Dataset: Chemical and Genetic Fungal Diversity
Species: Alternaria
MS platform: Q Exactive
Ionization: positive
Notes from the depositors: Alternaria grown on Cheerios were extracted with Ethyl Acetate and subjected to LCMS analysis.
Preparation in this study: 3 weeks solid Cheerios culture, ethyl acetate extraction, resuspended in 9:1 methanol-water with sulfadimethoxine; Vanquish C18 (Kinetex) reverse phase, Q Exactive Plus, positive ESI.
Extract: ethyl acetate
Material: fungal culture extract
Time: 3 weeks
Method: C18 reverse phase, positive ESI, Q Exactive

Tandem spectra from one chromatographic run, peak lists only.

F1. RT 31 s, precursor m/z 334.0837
<peaks>
"158.973","13"
"176.984","7"
"252.030","8"
"257.080","6"
"270.042","88"
"271.043","6"
"288.052","100"
"289.052","7"
"293.057","93"
"294.060","10"
"311.068","25"
"334.087","6"
</peaks>

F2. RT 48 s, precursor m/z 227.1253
<peaks>
"128.950","5"
"146.961","5"
"151.072","15"
"163.072","18"
"163.940","13"
"165.088","77"
"166.086","19"
"167.070","100"
"168.075","5"
"181.950","13"
"186.956","7"
"195.099","26"
"210.076","7"
"227.123","8"
</peaks>

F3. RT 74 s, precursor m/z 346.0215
<peaks>
"69.033","3"
"102.091","8"
"243.074","2"
"346.021","100"
</peaks>

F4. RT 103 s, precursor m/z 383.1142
<peaks>
"139.072","10"
"151.073","13"
"172.075","10"
"190.086","13"
"247.021","14"
"259.020","27"
"289.031","90"
"290.035","21"
"291.029","19"
"301.031","100"
"302.035","28"
"303.029","24"
"319.038","33"
"337.066","9"
</peaks>

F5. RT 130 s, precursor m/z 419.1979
<peaks>
"161.054","8"
"205.080","84"
"237.107","20"
"249.106","100"
"250.109","6"
"349.137","4"
"419.199","10"
</peaks>

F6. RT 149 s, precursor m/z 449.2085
<peaks>
"161.054","9"
"173.054","30"
"205.080","83"
"217.080","16"
"237.107","24"
"248.080","5"
"249.106","60"
"387.171","100"
"388.174","12"
"409.161","7"
"419.198","19"
</peaks>

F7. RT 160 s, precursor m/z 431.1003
<peaks>
"201.043","5"
"214.107","5"
"235.027","8"
"253.038","100"
"254.041","8"
"271.048","74"
"272.052","5"
"276.054","7"
"431.100","25"
</peaks>

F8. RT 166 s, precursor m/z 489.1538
<peaks>
"156.033","7"
"220.064","4"
"236.059","21"
"238.074","28"
"254.069","72"
"255.073","4"
"256.085","5"
"264.054","13"
"282.064","100"
"283.065","6"
"300.075","33"
"305.080","9"
"489.153","15"
</peaks>

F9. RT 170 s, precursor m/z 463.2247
<peaks>
"205.081","22"
"237.107","20"
"249.107","100"
"250.109","5"
"463.225","12"
</peaks>

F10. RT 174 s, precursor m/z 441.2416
<peaks>
"139.073","6"
"151.072","32"
"153.088","61"
"165.088","85"
"177.088","4"
"181.083","15"
"183.099","41"
"195.099","100"
"215.125","4"
"227.125","18"
"345.163","15"
</peaks>

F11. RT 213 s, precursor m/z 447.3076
<peaks>
"98.096","7"
"110.096","5"
"112.112","4"
"181.170","8"
"209.165","80"
"210.168","7"
"227.949","4"
"237.159","100"
"238.163","8"
"255.170","9"
"265.154","13"
"392.065","5"
"447.307","64"
</peaks>

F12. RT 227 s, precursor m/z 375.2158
<peaks>
"85.065","94"
"93.070","44"
"95.085","73"
"107.085","55"
"113.096","80"
"161.096","84"
"171.116","48"
"175.111","64"
"239.142","48"
"281.153","60"
"299.164","100"
"329.210","48"
"339.195","53"
"357.206","70"
</peaks>

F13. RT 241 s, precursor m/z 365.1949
<peaks>
"109.065","26"
"137.096","44"
"165.091","46"
"215.127","35"
"221.116","37"
"225.127","26"
"243.138","39"
"271.132","79"
"289.143","87"
"307.153","32"
"311.164","37"
"329.174","100"
"347.184","78"
"365.193","65"
</peaks>

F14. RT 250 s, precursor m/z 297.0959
<peaks>
"139.039","7"
"139.075","4"
"183.065","100"
"184.068","6"
"278.247","34"
"279.252","10"
"297.099","26"
</peaks>

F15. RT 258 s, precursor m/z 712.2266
<peaks>
"336.003","16"
"345.016","7"
"374.055","5"
"392.065","100"
"393.068","12"
"448.128","71"
"449.131","11"
</peaks>

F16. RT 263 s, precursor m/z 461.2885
<peaks>
"67.054","22"
"85.065","87"
"95.049","23"
"113.059","75"
"265.158","36"
"283.169","53"
"295.205","25"
"313.216","31"
"389.247","24"
"407.257","74"
"425.267","100"
"431.240","31"
"443.278","86"
"461.292","70"
</peaks>

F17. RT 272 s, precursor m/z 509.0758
<peaks>
"236.089","6"
"330.988","4"
"331.997","3"
"347.992","12"
"348.998","4"
"383.008","5"
"396.998","8"
"450.261","8"
"452.005","5"
"453.013","69"
"454.016","9"
"468.272","19"
"491.253","4"
"509.076","100"
</peaks>

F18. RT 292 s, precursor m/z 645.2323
<peaks>
"336.003","16"
"345.016","6"
"374.055","5"
"392.065","100"
"393.068","11"
"448.128","82"
"449.131","10"
</peaks>

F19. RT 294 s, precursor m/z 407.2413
<peaks>
"81.070","21"
"93.070","20"
"95.085","23"
"107.085","21"
"151.112","80"
"177.091","27"
"205.086","22"
"233.117","31"
"313.179","41"
"331.190","65"
"353.210","37"
"371.221","74"
"389.232","58"
"407.246","100"
</peaks>

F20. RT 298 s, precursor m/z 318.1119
<peaks>
"107.085","5"
"175.111","6"
"236.058","5"
"254.069","13"
"272.080","100"
"273.083","6"
"277.086","5"
"290.091","30"
"295.096","27"
"301.178","5"
"318.112","4"
</peaks>

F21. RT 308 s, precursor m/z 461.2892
<peaks>
"67.054","23"
"85.065","78"
"95.049","24"
"113.059","83"
"283.169","66"
"313.216","21"
"367.225","16"
"385.236","35"
"407.257","38"
"425.267","74"
"426.269","17"
"443.278","100"
"444.281","20"
"461.292","54"
</peaks>

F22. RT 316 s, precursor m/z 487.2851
<peaks>
"123.079","6"
"311.200","13"
"373.217","7"
"389.247","8"
"401.213","8"
"407.257","17"
"409.273","5"
"445.294","12"
"446.297","6"
"451.264","6"
"468.278","14"
"469.275","100"
"470.278","16"
"487.286","29"
</peaks>

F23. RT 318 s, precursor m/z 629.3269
<peaks>
"134.096","5"
"159.041","1"
"162.091","5"
"190.086","2"
"278.246","1"
"280.263","1"
"309.159","2"
"394.123","1"
"395.129","3"
"396.137","1"
"425.265","6"
"426.269","1"
"601.409","4"
"629.326","100"
</peaks>

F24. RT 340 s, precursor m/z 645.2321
<peaks>
"336.003","16"
"345.016","7"
"374.055","4"
"392.065","100"
"393.068","10"
"448.128","88"
"449.131","11"
</peaks>

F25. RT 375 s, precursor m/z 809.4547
<peaks>
"62.982","9"
"321.179","88"
"322.183","10"
"365.169","100"
"366.172","12"
</peaks>

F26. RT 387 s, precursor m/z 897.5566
<peaks>
"236.089","9"
"257.187","4"
"434.266","8"
"450.260","21"
"452.276","100"
"453.279","17"
"468.271","13"
</peaks>

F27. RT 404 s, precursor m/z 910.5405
<peaks>
"236.089","10"
"434.265","8"
"450.261","4"
"452.276","100"
"453.279","15"
"482.250","16"
</peaks>

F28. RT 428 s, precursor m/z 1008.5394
<peaks>
"198.985","10"
"361.125","5"
"432.174","100"
"433.178","13"
"599.354","14"
</peaks>

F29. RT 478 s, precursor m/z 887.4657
<peaks>
"273.014","26"
"398.126","33"
"399.134","52"
"400.142","51"
"401.148","25"
"414.120","27"
"454.188","68"
"470.195","25"
"471.202","23"
"472.198","72"
"815.411","31"
"851.448","33"
"869.457","100"
"870.461","32"
</peaks>

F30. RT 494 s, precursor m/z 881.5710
<peaks>
"236.089","19"
"408.250","5"
"434.265","20"
"452.276","100"
"453.279","14"
</peaks>
